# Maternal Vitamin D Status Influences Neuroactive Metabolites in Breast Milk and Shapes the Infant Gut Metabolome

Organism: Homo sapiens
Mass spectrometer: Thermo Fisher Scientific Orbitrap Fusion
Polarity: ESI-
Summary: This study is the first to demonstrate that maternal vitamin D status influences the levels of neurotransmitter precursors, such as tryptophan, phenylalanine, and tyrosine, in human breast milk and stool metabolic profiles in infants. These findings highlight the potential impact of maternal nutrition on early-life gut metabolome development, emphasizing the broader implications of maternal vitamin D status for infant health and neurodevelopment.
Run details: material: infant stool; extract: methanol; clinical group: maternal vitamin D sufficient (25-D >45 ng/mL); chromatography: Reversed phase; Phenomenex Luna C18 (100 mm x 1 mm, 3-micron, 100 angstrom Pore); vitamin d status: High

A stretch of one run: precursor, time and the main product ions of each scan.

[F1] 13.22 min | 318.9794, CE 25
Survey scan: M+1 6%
118.992 22
168.989 49
202.043 6
202.079 100
202.101 8
202.108 5
318.979 39

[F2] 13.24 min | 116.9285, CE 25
71.050 7
73.029 15
99.925 48
116.928 100

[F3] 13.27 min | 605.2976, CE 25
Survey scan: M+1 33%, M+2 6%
120.082 10
202.044 6
202.079 100
202.101 10
202.108 5
243.150 6
287.141 6
289.156 6
341.151 4
376.240 6
420.230 6

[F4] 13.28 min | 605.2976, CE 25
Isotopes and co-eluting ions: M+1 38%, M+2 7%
120.082 10
124.076 5
202.079 100
202.101 9
202.108 5
243.150 4
376.239 5
420.230 5
561.309 6
562.313 8
605.300 18

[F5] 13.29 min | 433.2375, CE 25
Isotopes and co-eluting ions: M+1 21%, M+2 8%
120.012 10
202.050 7
202.079 100
202.101 10
202.886 4
290.144 6

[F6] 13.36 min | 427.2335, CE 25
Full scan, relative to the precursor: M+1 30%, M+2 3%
202.050 7
202.079 100
202.101 10
202.107 4
381.229 7
427.233 4

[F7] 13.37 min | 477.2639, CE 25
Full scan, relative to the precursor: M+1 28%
202.043 5
202.050 6
202.079 100
202.101 11
202.108 5
247.137 7
334.170 9

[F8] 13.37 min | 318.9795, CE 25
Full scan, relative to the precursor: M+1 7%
118.992 19
168.989 46
202.050 8
202.079 100
202.101 12
202.114 4
318.980 41

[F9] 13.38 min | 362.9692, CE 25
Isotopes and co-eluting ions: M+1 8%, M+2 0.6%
118.992 5
168.989 17
202.050 8
202.079 100
202.101 9
318.980 15

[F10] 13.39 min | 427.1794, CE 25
202.050 7
202.079 100
202.101 10
381.229 4
427.180 9

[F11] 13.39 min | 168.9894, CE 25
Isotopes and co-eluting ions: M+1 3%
85.099 3
93.985 3
100.940 3
168.989 100

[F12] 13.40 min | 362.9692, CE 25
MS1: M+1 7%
168.989 14
202.043 4
202.079 100
202.101 11
202.108 5
318.980 7

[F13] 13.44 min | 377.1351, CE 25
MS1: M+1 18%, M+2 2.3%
202.050 7
202.079 100
202.101 10
202.107 5
242.106 4
257.130 96
258.133 13
345.109 21

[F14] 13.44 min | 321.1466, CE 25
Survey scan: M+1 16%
163.088 11
202.079 100
202.101 10
233.166 7
277.156 5

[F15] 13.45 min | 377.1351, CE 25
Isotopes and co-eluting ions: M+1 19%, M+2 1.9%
202.079 100
202.101 9
202.108 5
257.130 60
258.133 14
345.109 9

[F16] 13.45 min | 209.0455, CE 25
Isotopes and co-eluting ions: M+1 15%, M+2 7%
191.035 4
202.050 9
202.079 100
202.101 10

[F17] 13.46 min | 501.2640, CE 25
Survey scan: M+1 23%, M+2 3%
202.050 9
202.079 100
202.101 8
271.138 10
358.169 10

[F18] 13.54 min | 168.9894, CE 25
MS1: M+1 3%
85.899 3
127.089 3
168.989 100

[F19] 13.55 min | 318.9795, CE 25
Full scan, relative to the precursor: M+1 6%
118.992 20
168.989 58
202.079 100
202.101 10
202.108 6
318.980 40

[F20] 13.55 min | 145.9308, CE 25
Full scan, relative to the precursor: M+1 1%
83.050 100
101.061 87
102.056 47
140.840 40

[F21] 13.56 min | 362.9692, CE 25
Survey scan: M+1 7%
118.992 6
168.989 18
202.050 8
202.079 100
202.101 10
202.887 4
318.980 18

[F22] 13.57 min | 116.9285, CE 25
71.050 5
73.029 15
99.925 52
116.928 100

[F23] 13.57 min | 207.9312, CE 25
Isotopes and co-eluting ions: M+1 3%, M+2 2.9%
101.941 11
117.935 5
145.931 5
202.079 100
202.101 11
202.107 5

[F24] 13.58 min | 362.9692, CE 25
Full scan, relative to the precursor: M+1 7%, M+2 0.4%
168.989 15
202.043 7
202.079 100
202.101 10
202.108 5
202.888 4
318.980 13

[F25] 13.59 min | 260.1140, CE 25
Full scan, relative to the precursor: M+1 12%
128.035 5
202.050 7
202.079 100
202.101 11
260.114 5

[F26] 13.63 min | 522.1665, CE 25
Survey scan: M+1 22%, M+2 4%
164.072 9
202.050 7
202.079 100
202.101 10
202.107 4
261.125 4

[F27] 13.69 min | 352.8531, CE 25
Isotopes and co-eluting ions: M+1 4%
146.939 5
202.044 5
202.079 100
202.101 11
202.107 4

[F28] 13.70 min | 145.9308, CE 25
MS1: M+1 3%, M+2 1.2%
80.026 46
83.050 100
100.933 58
101.060 72
102.056 61
112.920 36

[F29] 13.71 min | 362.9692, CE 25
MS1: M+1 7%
118.992 6
168.989 20
202.079 100
202.101 10
202.108 5
318.980 18

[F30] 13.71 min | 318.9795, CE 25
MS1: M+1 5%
118.992 22
168.989 52
202.044 6
202.079 100
202.101 11
202.108 6
318.980 44

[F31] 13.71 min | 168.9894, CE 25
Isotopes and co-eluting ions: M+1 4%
100.929 3
150.931 4
150.938 6
151.095 3
168.989 100

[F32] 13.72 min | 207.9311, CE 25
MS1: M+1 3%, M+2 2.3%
101.941 8
145.931 5
202.079 100
202.101 10
202.108 4

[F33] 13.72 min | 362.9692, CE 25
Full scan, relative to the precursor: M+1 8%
118.992 4
168.989 10
202.079 100
202.101 10
202.107 6
318.980 9

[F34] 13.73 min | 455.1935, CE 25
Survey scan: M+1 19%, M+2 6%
153.031 6
202.043 6
202.079 100
202.101 10
202.108 5
455.195 7

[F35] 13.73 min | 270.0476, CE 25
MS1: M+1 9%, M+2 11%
202.079 100
202.101 10
202.108 5
270.048 17

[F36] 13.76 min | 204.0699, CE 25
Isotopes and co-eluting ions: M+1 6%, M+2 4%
148.044 4
156.067 5
202.050 9
202.079 100
202.101 11
204.070 5

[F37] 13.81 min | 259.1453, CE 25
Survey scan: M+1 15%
124.076 4
136.077 30
202.044 6
202.050 6
202.079 100
202.101 11
202.108 5

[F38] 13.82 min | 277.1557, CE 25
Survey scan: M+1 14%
136.077 32
138.092 4
202.043 5
202.079 100
202.101 9
202.108 5

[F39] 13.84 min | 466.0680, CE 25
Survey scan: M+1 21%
202.050 7
202.079 100
202.101 11
202.107 5
420.063 4

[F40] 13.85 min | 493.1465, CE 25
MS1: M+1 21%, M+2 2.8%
113.024 13
175.025 6
202.044 5
202.079 100
202.101 10
202.107 5

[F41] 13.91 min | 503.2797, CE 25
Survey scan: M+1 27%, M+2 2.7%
202.044 5
202.050 7
202.079 100
202.101 11
202.107 4
239.165 4
273.153 24
360.185 22

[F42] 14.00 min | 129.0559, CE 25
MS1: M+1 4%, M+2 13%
55.760 22
64.320 22
83.194 22
120.891 24
129.056 100

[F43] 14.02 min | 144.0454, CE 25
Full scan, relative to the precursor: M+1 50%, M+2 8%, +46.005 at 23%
63.783 6
113.230 8
116.979 6
136.811 7
144.045 100

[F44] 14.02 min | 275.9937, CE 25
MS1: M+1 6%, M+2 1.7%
101.941 24
145.931 32
202.079 100
202.101 9

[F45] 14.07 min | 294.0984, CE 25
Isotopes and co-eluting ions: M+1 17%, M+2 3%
129.019 9
164.072 6
202.050 7
202.079 100
202.101 9
202.107 4

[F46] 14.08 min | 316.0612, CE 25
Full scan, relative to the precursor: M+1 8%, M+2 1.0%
87.925 7
185.998 20
187.006 6
202.050 5
202.079 100
202.101 11
202.107 5
229.017 33
243.033 15
257.049 5
272.072 50
316.061 25

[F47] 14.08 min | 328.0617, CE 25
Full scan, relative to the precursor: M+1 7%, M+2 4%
197.999 6
202.044 4
202.050 8
202.079 100
202.101 12
216.010 22

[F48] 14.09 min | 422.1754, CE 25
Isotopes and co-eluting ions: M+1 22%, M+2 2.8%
120.012 34
202.044 5
202.050 6
202.079 100
202.101 11
202.107 4
257.166 5

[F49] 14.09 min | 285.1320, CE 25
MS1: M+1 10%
131.071 33
202.050 8
202.079 100
202.101 10
285.132 8

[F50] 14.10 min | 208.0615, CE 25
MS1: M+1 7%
146.061 4
202.045 4
202.050 8
202.079 100
202.101 11
202.887 5
208.062 8

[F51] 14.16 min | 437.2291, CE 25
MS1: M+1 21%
131.071 12
202.043 5
202.079 100
202.101 11
202.107 5

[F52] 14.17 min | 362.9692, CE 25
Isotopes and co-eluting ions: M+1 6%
118.992 6
168.989 12
202.050 8
202.079 100
202.101 9
318.980 13

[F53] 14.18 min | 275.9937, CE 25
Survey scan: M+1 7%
101.941 11
145.931 17
202.044 5
202.079 100
202.101 10
202.107 5

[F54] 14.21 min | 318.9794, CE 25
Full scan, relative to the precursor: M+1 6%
118.992 26
168.989 68
202.079 100
202.101 10
202.107 5
318.980 44

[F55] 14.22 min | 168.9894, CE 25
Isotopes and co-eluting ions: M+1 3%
51.051 3
61.947 3
150.933 5
150.941 5
150.965 4
168.989 100

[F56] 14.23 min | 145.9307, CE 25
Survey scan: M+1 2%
83.050 100
95.044 37
100.933 53
101.060 63
118.081 35

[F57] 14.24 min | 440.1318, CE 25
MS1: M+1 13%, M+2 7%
202.043 6
202.079 100
202.101 11
202.108 5
319.112 10

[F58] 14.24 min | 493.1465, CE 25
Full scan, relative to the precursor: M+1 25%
113.024 9
175.025 5
202.044 7
202.079 100
202.101 11
202.108 5

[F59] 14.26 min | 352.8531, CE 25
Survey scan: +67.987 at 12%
202.050 8
202.079 100
202.101 9

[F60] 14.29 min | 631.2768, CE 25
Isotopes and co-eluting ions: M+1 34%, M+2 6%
202.050 7
202.079 100
202.101 11
202.108 4
287.140 6

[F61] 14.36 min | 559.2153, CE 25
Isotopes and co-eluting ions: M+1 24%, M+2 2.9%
202.079 100
202.101 12
202.108 5
260.089 30

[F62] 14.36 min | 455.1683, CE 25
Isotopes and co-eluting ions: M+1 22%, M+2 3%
165.005 5
166.013 6
202.050 8
202.079 100
202.101 11
202.108 4
331.092 19
332.096 4
455.170 25

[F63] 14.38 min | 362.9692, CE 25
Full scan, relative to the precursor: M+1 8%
118.992 8
168.989 22
202.045 5
202.050 8
202.079 100
202.101 11
202.107 5
318.980 20

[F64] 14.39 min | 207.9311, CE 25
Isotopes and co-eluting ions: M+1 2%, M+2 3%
101.941 7
145.930 7
202.044 7
202.079 100
202.101 9
202.107 5

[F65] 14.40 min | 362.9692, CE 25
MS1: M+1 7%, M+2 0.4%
118.992 6
168.989 16
202.050 7
202.079 100
202.101 10
318.980 17

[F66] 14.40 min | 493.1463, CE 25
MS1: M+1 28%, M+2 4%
113.024 13
175.025 7
202.050 7
202.079 100
202.101 9
202.108 4

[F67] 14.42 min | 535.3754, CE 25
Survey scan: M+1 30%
202.079 100
202.101 10
202.108 5

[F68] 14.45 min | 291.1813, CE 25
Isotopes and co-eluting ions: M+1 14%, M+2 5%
129.092 4
202.079 100
202.101 9
202.108 5
291.182 14

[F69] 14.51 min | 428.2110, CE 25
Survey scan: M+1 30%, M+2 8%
202.044 8
202.050 6
202.079 100
202.101 10
202.108 5
428.212 12

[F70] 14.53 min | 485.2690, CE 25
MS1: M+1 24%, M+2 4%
120.012 17
202.050 8
202.079 100
202.101 10
342.175 7

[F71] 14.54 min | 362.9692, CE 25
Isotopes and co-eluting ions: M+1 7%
118.992 7
168.989 27
202.050 7
202.079 100
202.101 9
202.108 4
318.980 25

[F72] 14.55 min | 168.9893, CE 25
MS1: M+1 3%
53.312 3
68.733 3
72.713 3
88.283 3
91.209 3
142.492 3
168.989 100

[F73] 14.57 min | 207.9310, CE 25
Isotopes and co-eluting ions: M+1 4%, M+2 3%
58.029 4
101.941 5
145.931 4
148.048 4
165.075 17
202.050 10
202.079 100
202.101 11

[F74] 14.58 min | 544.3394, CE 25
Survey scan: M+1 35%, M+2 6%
154.062 5
202.050 11
202.079 100
202.101 10
